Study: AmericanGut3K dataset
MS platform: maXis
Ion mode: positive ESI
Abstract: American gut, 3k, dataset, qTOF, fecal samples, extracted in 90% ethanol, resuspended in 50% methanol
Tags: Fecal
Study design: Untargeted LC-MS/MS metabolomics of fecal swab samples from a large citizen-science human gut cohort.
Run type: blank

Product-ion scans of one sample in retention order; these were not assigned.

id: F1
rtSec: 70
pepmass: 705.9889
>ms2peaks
> 644.0090 1000
> 622.0344 139
> 645.0203 101
> 640.9905 96
> 532.6671 79
> 381.0001 75
> 603.8359 65
> 610.0818 62
> 297.1475 60
> 416.0293 58
> 140.9242 55
> 659.7524 53
> 545.8378 50
> 590.8251 50
> 90.9756 48
> 637.9876 48
> 653.5337 48
> 657.9573 48
> 84.9136 46
> 249.9280 46
> 481.7388 46
> 523.2813 46
END

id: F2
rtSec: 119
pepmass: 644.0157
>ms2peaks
> 644.0086 1000
> 641.0029 106
> 641.5204 67
> 448.9069 42
> 615.8783 41
> 486.8385 35
> 514.7512 35
> 622.0064 35
> 501.9914 34
> 248.0915 31
> 603.8286 31
> 170.9664 30
> 491.0381 29
> 567.0613 29
> 554.7672 27
> 613.3643 27
> 628.0979 27
> 405.8441 23
> 440.9681 22
> 480.0597 22
> 536.6864 22
END

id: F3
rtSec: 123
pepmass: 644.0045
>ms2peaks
> 644.0138 1000
> 462.9017 126
> 640.9984 109
> 602.0205 95
> 464.8169 90
> 441.9469 83
> 484.9582 71
> 547.1614 71
> 561.6637 71
> 296.9589 69
> 641.5009 67
> 586.8457 62
> 546.8720 60
> 331.8554 57
> 333.0210 57
> 384.7777 55
> 447.8493 55
> 253.0787 52
> 599.9573 50
> 568.0446 48
> 623.0099 48
> 557.7808 45
END

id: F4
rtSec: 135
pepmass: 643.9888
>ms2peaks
> 480.8715 1000
> 478.7838 889
> 250.9383 815
> 566.8451 778
> 440.8079 741
> 641.0058 741
> 551.7635 704
> 546.7010 667
> 585.1785 667
> 518.9611 593
END

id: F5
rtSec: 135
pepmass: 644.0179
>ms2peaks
> 640.9988 1000
> 393.8337 405
> 534.8624 369
> 558.1237 357
> 624.3068 357
> 599.3627 321
> 602.0193 309
> 316.9515 286
> 589.6982 286
> 553.8478 274
> 628.9616 274
> 641.1238 274
> 641.4915 274
> 529.7257 250
> 248.9182 238
> 200.9157 226
> 216.8737 226
> 611.3710 214
> 622.0186 202
> 562.0397 190
END

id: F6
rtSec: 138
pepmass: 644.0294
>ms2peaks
> 313.2037 1000
> 385.0207 1000
> 558.0198 941
> 453.1257 883
> 218.9505 853
> 562.0092 853
> 406.9120 824
> 429.0081 794
> 244.0884 677
> 441.9365 677
> 484.8148 677
> 505.8265 677
> 311.9444 559
> 519.3270 559
> 563.7360 559
> 208.9663 529
> 517.9933 500
> 519.8303 500
> 548.8397 500
> 561.7917 500
> 602.8676 471
END

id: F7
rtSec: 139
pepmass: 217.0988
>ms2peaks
> 217.1016 1000
> 176.9240 142
> 197.9053 115
> 210.9912 100
> 155.0714 91
> 174.9894 53
END

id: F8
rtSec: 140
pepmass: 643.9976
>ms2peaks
> 641.0020 1000
> 170.8912 333
> 423.2056 333
> 602.0206 323
> 641.5127 323
> 610.4025 293
> 117.0720 283
> 559.0504 283
> 622.0378 263
> 274.9895 253
> 598.7985 253
> 543.0242 242
> 147.1122 232
> 229.0723 232
> 509.2140 232
> 470.2339 222
> 482.9170 222
> 581.6185 212
> 624.7107 182
END

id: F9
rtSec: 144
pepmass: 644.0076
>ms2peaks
> 644.0098 1000
> 641.5159 131
> 631.9959 105
> 386.0945 87
> 247.9322 76
> 286.7967 76
> 197.0404 73
> 387.8817 70
> 398.9745 70
> 274.9692 67
> 331.9965 67
> 489.1322 67
> 620.9949 67
> 516.8325 61
> 333.1143 58
> 356.8581 58
> 357.2363 58
> 546.9105 55
> 334.9982 52
> 402.4774 52
> 553.0500 52
> 288.8981 50
END

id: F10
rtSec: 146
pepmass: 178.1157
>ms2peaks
> 119.0456 1000
> 167.0202 607
> 158.9610 489
> 142.0404 207
> 91.0469 193
> 136.9310 163
END

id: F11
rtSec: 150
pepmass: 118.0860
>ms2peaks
> 118.0856 1000
> 90.9018 32
END

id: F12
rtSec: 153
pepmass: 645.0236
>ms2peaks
> 235.0930 1000
> 344.9326 889
> 537.1483 711
> 645.0168 622
> 455.9383 600
> 509.2938 600
> 576.8438 600
> 267.9791 556
> 597.8400 556
> 237.8828 489
> 589.7843 489
> 280.9902 467
> 470.8616 444
> 506.8679 400
> 413.1618 378
> 593.7781 378
> 614.7959 378
END

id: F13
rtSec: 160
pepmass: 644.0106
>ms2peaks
> 644.0146 1000
> 641.0154 135
> 566.4218 129
> 400.9199 92
> 520.7740 92
> 564.9521 86
> 600.1801 83
> 160.9898 80
> 354.9388 77
> 351.9536 71
> 642.2373 71
> 188.9236 68
> 383.0658 68
> 448.8206 68
> 466.7572 68
> 640.9708 68
> 514.7526 64
> 196.9461 61
> 590.8090 61
> 397.9572 55
> 569.1175 49
END

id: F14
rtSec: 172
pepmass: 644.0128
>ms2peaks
> 644.0111 1000
> 640.9965 133
> 641.5141 108
> 465.5284 85
> 641.0322 78
> 573.8379 68
> 535.1898 63
> 521.0564 61
> 555.4883 61
> 377.9097 59
> 269.9385 57
> 538.0059 51
> 595.9645 51
> 288.9259 49
> 593.6566 47
> 344.1125 44
> 531.9627 44
> 602.0144 44
> 363.0179 42
> 404.9080 42
> 626.1675 42
> 229.9829 38
END

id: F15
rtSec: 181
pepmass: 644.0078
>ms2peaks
> 644.0142 1000
> 640.9938 103
> 313.2213 85
> 525.0115 79
> 602.0183 75
> 263.9665 67
> 438.8672 59
> 343.7448 57
> 282.9888 55
> 565.0264 55
> 576.8128 55
> 223.0551 53
> 377.0185 53
> 101.0706 48
> 217.0798 46
> 483.0002 46
> 574.9945 46
> 582.8868 44
> 329.1689 42
> 601.9167 42
> 578.6689 38
> 450.8964 36
END

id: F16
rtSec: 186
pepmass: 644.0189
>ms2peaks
> 640.9982 1000
> 641.2901 691
> 642.0059 456
> 324.9367 412
> 318.8609 397
> 221.0569 382
> 235.0694 382
> 204.9793 368
> 403.1515 353
> 598.9564 353
> 602.0209 353
> 306.9463 323
> 420.8708 323
> 561.0335 323
> 514.1035 309
> 302.0098 294
> 318.9907 294
> 422.7148 294
> 583.9119 279
> 528.8004 250
> 546.9691 250
> 447.8874 235
END

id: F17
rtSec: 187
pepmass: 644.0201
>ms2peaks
> 641.0061 1000
> 599.0204 735
> 418.2128 714
> 242.0353 694
> 603.9022 592
> 123.9998 551
> 146.0235 551
> 168.0619 551
> 388.0111 551
> 268.8403 449
> 321.9347 449
> 522.7941 429
> 618.0574 429
> 337.1975 408
> 400.9189 408
> 607.0392 408
> 242.8808 388
> 585.1288 347
> 371.9697 327
END

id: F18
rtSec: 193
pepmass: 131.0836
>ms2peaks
> 131.0840 1000
> 86.0963 264
> 95.0513 106
> 120.0225 100
> 128.0573 94
> 91.0548 91
> 122.0158 82
> 108.9550 76
END

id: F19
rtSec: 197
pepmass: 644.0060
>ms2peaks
> 644.0071 1000
> 536.3992 118
> 382.9139 108
> 640.3368 108
> 606.8580 101
> 321.2494 98
> 366.8497 98
> 637.9423 98
> 640.9946 98
> 641.3318 95
> 204.9372 88
> 337.1934 88
> 338.2124 85
> 400.1610 82
> 550.9887 82
> 641.9650 78
> 641.5073 75
> 573.0477 72
> 304.8503 69
> 427.9802 69
> 107.9679 65
> 366.9646 62
END

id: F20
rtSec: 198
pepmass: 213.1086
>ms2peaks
> 213.1084 1000
> 126.9691 104
> 149.9469 104
> 160.0037 104
> 156.1770 98
> 195.1212 88
> 143.9954 73
> 131.9256 69
> 157.0976 69
> 202.8649 66
> 133.0851 60
> 166.9948 57
END

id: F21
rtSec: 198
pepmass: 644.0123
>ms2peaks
> 644.0067 1000
> 111.0414 102
> 455.1341 98
> 640.9974 95
> 294.9131 83
> 517.9635 83
> 580.8220 81
> 252.9330 76
> 295.8938 73
> 598.8589 71
> 539.1214 68
> 210.1184 66
> 388.1214 66
> 464.9464 66
> 641.4974 63
> 261.1328 61
> 497.8781 61
> 364.9394 56
> 641.8718 56
> 599.0050 54
> 287.0729 46
> 392.7827 46
END

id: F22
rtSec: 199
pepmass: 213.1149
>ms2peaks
> 195.1232 1000
> 89.0583 505
> 165.1242 303
> 93.0701 293
> 149.9406 242
> 128.9518 202
END

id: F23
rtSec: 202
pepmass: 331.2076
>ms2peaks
> 331.2098 1000
> 329.1942 123
> 308.0544 50
> 185.0016 48
> 121.0131 47
> 158.0185 47
> 156.9906 45
> 137.0128 44
> 302.9636 44
> 188.9658 42
> 277.2185 35
> 212.8747 33
> 227.2081 33
> 178.0723 32
> 226.8410 27
> 226.0063 26
> 308.9380 24
END

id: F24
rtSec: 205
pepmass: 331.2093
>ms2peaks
> 331.2097 1000
> 329.1905 245
> 190.9702 81
> 261.0714 78
> 165.0050 76
> 105.0440 66
> 251.0690 66
> 227.1905 61
> 300.1284 59
> 208.9480 56
> 297.0302 54
> 308.0178 51
> 183.0507 49
> 293.1725 49
> 317.1112 44
> 184.9469 42
END

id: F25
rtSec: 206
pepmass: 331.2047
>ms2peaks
> 331.2089 1000
> 329.1916 192
> 286.8544 73
> 303.8118 72
> 192.9096 54
> 217.0406 52
> 170.9590 51
> 157.0843 45
> 263.1042 45
> 268.0353 45
> 281.1179 45
> 270.1209 42
> 281.1539 40
> 306.1928 37
> 311.2910 33
> 294.8595 28
END

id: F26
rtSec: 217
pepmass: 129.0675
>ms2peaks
> 129.0695 1000
> 100.9853 67
END

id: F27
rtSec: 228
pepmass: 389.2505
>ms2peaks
> 389.2472 1000
> 387.2355 125
> 364.8868 48
> 183.0679 44
> 301.0185 39
> 91.0500 37
> 341.1894 37
> 85.0632 36
> 297.0495 35
> 120.9761 34
> 343.0810 34
> 385.9073 33
> 145.8697 30
> 311.9330 29
> 290.0706 28
> 297.0256 28
> 367.1619 28
> 369.2006 27
> 143.9754 24
> 224.9354 23
> 313.9385 22
> 330.0445 19
END

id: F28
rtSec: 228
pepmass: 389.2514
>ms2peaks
> 389.2502 1000
> 387.2603 130
> 387.2310 97
> 313.1858 70
> 373.2501 68
> 234.8898 62
> 373.2198 53
> 217.0949 51
> 327.1955 49
> 263.2009 45
> 107.9701 43
> 219.8978 39
> 206.9644 37
> 179.0697 35
END

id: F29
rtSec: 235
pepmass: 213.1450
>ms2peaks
> 213.1454 1000
> 98.9860 79
> 173.0997 79
> 180.9926 79
> 143.9907 77
> 207.0131 71
> 132.8847 68
> 133.0851 66
> 176.0301 55
> 196.1322 55
END

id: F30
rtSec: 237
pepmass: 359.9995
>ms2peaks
> 278.0289 1000
> 303.1901 973
> 313.2233 895
> 358.2100 895
> 85.1007 868
> 130.9975 790
> 115.9471 710
> 246.9428 710
> 249.8941 632
> 166.1290 579
> 337.1974 526
> 280.0820 474
> 307.0212 474
END

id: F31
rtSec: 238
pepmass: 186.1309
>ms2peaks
> 163.1130 1000
> 181.1226 368
> 145.1043 329
> 186.1333 309
> 127.0929 176
> 79.0200 161
> 75.0243 125
> 117.0732 109
> 103.0604 100
> 115.0575 95
> 85.0051 92
> 95.0126 89
> 152.9872 86
> 85.0460 84
> 138.9826 78
> 146.1057 75
> 156.9500 67
> 145.0797 45
END

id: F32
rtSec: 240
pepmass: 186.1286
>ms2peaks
> 163.1126 1000
> 127.0945 541
> 186.1290 181
> 145.0991 166
> 164.1112 159
> 79.0205 144
> 154.0771 117
> 113.9587 92
> 77.0243 79
> 181.1130 77
> 123.1075 72
> 99.0615 69
> 162.0083 65
> 169.1203 65
> 153.9565 60
> 124.0882 52
> 147.0809 45
END

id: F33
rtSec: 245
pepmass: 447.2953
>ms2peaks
> 447.2939 1000
> 160.1070 159
> 117.9842 148
> 445.1309 148
> 156.9134 124
> 176.1335 124
> 413.2613 121
> 185.0856 110
> 312.0921 110
> 404.9313 97
> 131.0032 86
> 445.2392 83
> 251.9362 76
> 388.7903 72
> 133.9692 69
> 114.9609 65
> 241.8481 65
> 415.2276 65
> 334.9596 62
> 335.8898 55
END

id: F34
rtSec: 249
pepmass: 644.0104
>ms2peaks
> 644.0145 1000
> 563.0189 104
> 141.0244 96
> 225.0207 88
> 257.0010 86
> 402.8997 86
> 606.0005 86
> 608.0422 86
> 467.8810 75
> 356.9198 72
> 503.7443 72
> 561.0007 72
> 360.8773 70
> 596.9869 70
> 521.8534 64
> 394.0229 59
> 595.7042 59
> 597.8663 59
> 601.0071 59
> 374.9623 56
> 621.9998 56
> 630.1789 56
END

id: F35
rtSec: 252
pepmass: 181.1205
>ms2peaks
> 181.1233 1000
> 135.1168 134
> 164.1126 126
> 125.9682 96
> 145.0978 86
> 149.0087 75
> 135.0751 70
> 107.0874 67
> 159.9693 62
> 163.1095 59
> 113.9623 56
> 162.8037 56
> 112.9666 43
END

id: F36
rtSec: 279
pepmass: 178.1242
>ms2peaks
> 178.1214 1000
> 119.0484 160
> 172.9531 73
> 105.0314 53
> 149.0113 52
> 149.1337 30
END

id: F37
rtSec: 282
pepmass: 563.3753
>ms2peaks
> 563.3821 1000
> 519.0073 105
> 253.1064 93
> 561.3551 90
> 446.0993 87
> 82.9426 84
> 509.0286 74
> 360.9319 53
> 435.0234 50
END

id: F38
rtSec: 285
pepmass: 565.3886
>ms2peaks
> 563.3771 1000
> 565.3898 108
END

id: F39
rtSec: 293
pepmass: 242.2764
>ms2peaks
> 142.1560 1000
> 223.1156 564
> 201.8655 436
END

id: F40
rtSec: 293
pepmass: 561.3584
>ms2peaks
> 561.3656 1000
> 376.0246 85
> 134.9277 79
> 498.0099 67
> 536.0773 64
> 233.1702 58
> 510.9946 58
> 559.4366 58
> 269.1689 52
END

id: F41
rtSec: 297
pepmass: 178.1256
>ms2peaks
> 119.0489 1000
> 91.0547 640
END

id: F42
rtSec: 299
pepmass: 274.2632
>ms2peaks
> 256.2701 1000
> 75.9812 569
> 219.2049 369
> 255.2540 354
> 272.2590 338
END

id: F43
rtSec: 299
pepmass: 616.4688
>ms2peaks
> 393.9680 1000
> 245.9353 888
> 475.9903 569
> 246.9223 466
> 540.0023 417
> 351.9623 395
> 243.9394 350
> 329.9556 323
> 269.9309 318
> 477.9887 309
> 274.9276 292
> 125.9921 278
> 455.9970 278
> 212.9125 269
> 287.9477 251
> 210.9178 242
> 292.9239 224
> 309.9575 220
> 373.9617 220
> 229.9211 215
> 289.9431 215
> 290.9267 211
END

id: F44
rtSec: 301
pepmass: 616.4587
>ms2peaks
> 245.9371 1000
> 540.0129 740
> 393.9672 712
> 243.9427 531
> 212.9133 503
> 455.9787 469
> 229.9239 452
> 349.9659 424
> 558.0187 384
> 269.9295 378
> 331.9506 378
> 227.9242 373
> 247.9278 362
> 309.9433 362
> 373.9612 362
> 311.9453 345
> 250.9134 333
> 265.9423 333
> 475.9875 311
> 267.9367 305
> 289.9486 288
> 182.9681 260
END

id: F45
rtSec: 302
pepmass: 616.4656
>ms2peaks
> 245.9377 1000
> 599.4410 565
> 540.0108 560
> 274.9361 530
> 393.9739 524
> 267.9397 512
> 616.4672 512
> 413.9807 435
> 227.9252 423
> 599.4031 405
> 117.0889 387
> 269.9312 375
> 475.9923 375
> 187.9435 363
> 162.9663 315
> 233.1769 315
> 244.9253 303
> 415.9879 303
> 271.9299 298
> 131.9528 292
> 309.9466 292
> 247.9295 280
END

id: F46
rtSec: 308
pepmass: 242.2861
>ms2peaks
> 242.2853 1000
> 168.0551 90
> 228.0110 83
> 184.2063 76
> 130.1581 73
> 223.1725 73
> 201.1862 66
END

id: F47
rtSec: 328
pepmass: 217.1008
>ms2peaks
> 217.1041 1000
> 147.9808 141
> 189.1298 93
> 133.9671 69
> 152.9188 69
> 139.1082 63
> 192.9055 48
END

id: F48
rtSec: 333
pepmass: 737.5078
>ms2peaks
> 737.5067 1000
> 735.4833 134
> 655.0290 108
> 460.1729 105
> 733.5450 105
> 696.1686 91
> 235.0987 82
> 224.8921 80
> 421.1954 80
> 556.8799 80
> 226.9352 74
> 575.0043 68
> 437.1836 65
> 447.6866 62
> 649.7899 62
> 184.9479 60
> 698.1202 57
> 330.2432 54
> 353.1941 54
> 359.8893 54
> 648.7324 51
> 366.0241 48
END

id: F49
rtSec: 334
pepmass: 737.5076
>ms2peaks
> 737.5037 1000
> 313.2687 96
> 733.5347 71
> 440.9628 69
> 504.8386 67
> 566.0062 65
> 209.9223 63
> 233.1691 63
> 631.9215 59
> 619.3120 56
> 696.4163 56
> 584.9915 54
> 686.9857 54
> 159.1136 50
> 619.0648 50
> 721.4764 50
> 447.0482 48
> 516.9963 48
> 553.8227 48
> 734.5637 48
> 389.2439 46
> 405.0552 44
END

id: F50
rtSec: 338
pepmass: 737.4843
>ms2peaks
> 700.1492 1000
> 629.2007 974
> 735.4900 895
> 612.9153 868
> 653.9710 868
> 142.9562 763
> 701.3944 737
> 729.3937 737
> 344.8838 684
> 354.3387 658
> 715.9960 658
> 380.2495 605
> 202.0414 579
> 280.9957 579
> 564.2504 553
> 631.3548 553
> 229.1302 526
> 473.2530 526
> 396.2135 500
> 471.0843 474
> 505.3269 474
> 422.4789 421
END

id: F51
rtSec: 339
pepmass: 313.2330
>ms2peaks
> 313.2370 1000
> 267.2313 121
> 120.0913 101
> 126.1016 98
> 307.8845 85
> 223.1687 82
> 121.0993 80
> 293.2072 75
> 118.9706 64
> 211.1710 64
> 246.1436 64
> 267.1906 57
> 275.2046 46
> 311.3073 46
> 310.1903 44
> 271.9465 41
END

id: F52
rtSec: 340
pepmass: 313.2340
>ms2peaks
> 313.2347 1000
> 193.0801 107
> 123.0800 103
> 133.1030 100
> 247.2379 100
> 265.2203 96
> 202.0760 86
> 293.2054 82
> 83.0869 79
> 311.2543 79
> 165.1290 69
> 237.9213 69
> 233.1487 65
> 253.0517 58
> 279.2345 55
END

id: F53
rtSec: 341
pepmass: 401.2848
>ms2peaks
> 401.2856 1000
> 399.2678 209
> 346.9957 123
> 335.9839 95
> 122.9867 92
> 326.8886 92
> 193.1244 77
> 311.9756 77
> 229.0825 74
> 212.9163 71
> 216.0995 65
> 318.9633 65
> 325.9814 65
> 229.0379 62
> 245.9724 62
> 117.9572 58
> 332.9366 55
> 379.1382 52
END

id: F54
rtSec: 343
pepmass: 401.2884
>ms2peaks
> 401.2838 1000
> 353.8504 101
> 177.1643 98
> 312.0113 98
> 367.9949 95
> 399.2419 95
> 151.1117 83
> 115.9615 78
> 367.0033 78
> 377.0013 75
> 327.2477 69
> 338.8781 57
> 355.9958 52
> 133.9760 49
END

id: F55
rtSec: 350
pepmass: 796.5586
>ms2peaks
> 792.5979 1000
> 410.0708 968
> 790.5313 968
> 234.9991 936
> 511.0932 870
> 496.2876 742
> 357.3196 709
> 535.3184 677
> 715.1926 677
> 607.1906 645
> 212.9280 613
> 280.1426 613
> 690.9551 581
> 790.9558 548
> 419.1166 516
> 717.0690 516
> 753.2643 516
END

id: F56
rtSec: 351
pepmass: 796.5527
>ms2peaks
> 796.5465 1000
> 788.8961 72
> 584.1672 71
> 535.0492 62
> 344.8874 60
> 603.8190 56
> 191.1146 54
> 764.2706 54
> 794.9116 54
> 299.1742 53
> 737.0003 53
> 217.0937 51
> 195.0730 47
> 623.9542 47
> 437.1677 45
> 766.5585 45
> 792.6190 45
> 215.1345 43
> 309.9425 40
> 353.1620 38
> 684.8833 38
> 309.9206 36
END

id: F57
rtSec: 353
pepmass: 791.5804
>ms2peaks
> 117.0904 1000
> 644.5806 625
> 773.5678 536
> 193.1445 518
> 553.0626 518
> 254.1082 500
> 317.2378 500
> 735.3712 500
> 125.0325 482
> 155.0147 482
> 233.1720 446
> 349.2494 446
> 199.0935 429
> 368.2388 411
> 227.0397 393
> 268.9095 393
> 738.5051 393
> 531.0479 375
> 99.0775 357
> 641.2158 357
> 720.9547 357
> 447.3170 339
END

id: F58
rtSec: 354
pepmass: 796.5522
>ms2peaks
> 796.5452 1000
> 241.0451 62
> 594.6411 62
> 217.1378 59
> 306.1203 53
> 791.8990 53
> 738.6508 51
> 431.2214 46
> 253.8821 44
> 646.8345 42
> 754.9921 42
> 437.1855 37
> 693.9543 37
> 714.9847 35
> 793.0094 35
> 382.8038 33
> 533.0742 33
> 781.2421 33
> 791.1985 33
> 538.5117 31
> 780.4999 29
END

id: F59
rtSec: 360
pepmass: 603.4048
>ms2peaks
> 603.4084 1000
> 256.9456 126
> 171.0999 103
> 243.2902 103
> 565.1248 94
> 153.0642 88
> 386.8222 85
> 327.1493 82
> 217.0888 76
> 484.8793 76
> 115.9584 74
> 444.9915 71
> 210.0857 68
> 600.4147 68
> 588.9515 65
> 583.9821 59
> 512.1928 56
> 562.3643 56
> 561.3484 50
> 347.9252 47
> 463.1532 47
END

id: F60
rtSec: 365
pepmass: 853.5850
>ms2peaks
> 853.5907 1000
> 689.4345 95
> 849.6475 90
> 563.3950 88
> 327.0742 73
> 690.0750 70
> 833.5878 70
> 197.0303 65
> 635.3566 65
> 172.9429 60
> 372.0258 60
> 265.1307 58
> 394.0840 58
> 697.3509 58
> 850.6462 58
> 201.0107 55
> 240.9872 55
> 477.1860 55
> 578.8570 55
> 681.2726 55
> 457.2673 53
> 314.0448 50
END

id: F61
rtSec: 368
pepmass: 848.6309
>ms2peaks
> 117.0887 1000
> 848.6387 850
> 175.1294 550
> 155.0140 333
> 488.1369 283
> 845.4242 283
> 178.9468 250
> 480.1597 242
> 814.8051 233
> 313.2870 225
> 832.6728 217
> 421.0655 200
> 430.0802 192
> 563.3698 192
> 811.0521 192
> 339.2188 183
> 523.3849 183
> 833.8049 183
> 337.9426 175
> 360.0033 175
> 448.2949 175
> 839.3363 167
END

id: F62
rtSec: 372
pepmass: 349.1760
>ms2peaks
> 349.1752 1000
> 265.0384 129
> 164.9221 102
> 162.8071 99
> 152.0789 92
> 149.0946 85
> 347.1250 75
> 275.8944 61
> 335.9180 61
> 195.1137 54
END

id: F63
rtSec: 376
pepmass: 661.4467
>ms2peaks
> 661.4533 1000
> 227.2015 177
> 659.4750 128
> 619.3918 92
> 85.0994 85
> 225.2165 85
> 228.1958 85
> 659.0994 82
> 177.1059 79
> 302.1458 79
> 385.2526 75
> 321.0812 72
> 563.3867 69
> 618.9377 69
> 160.8998 56
> 428.9915 52
> 535.0020 52
END
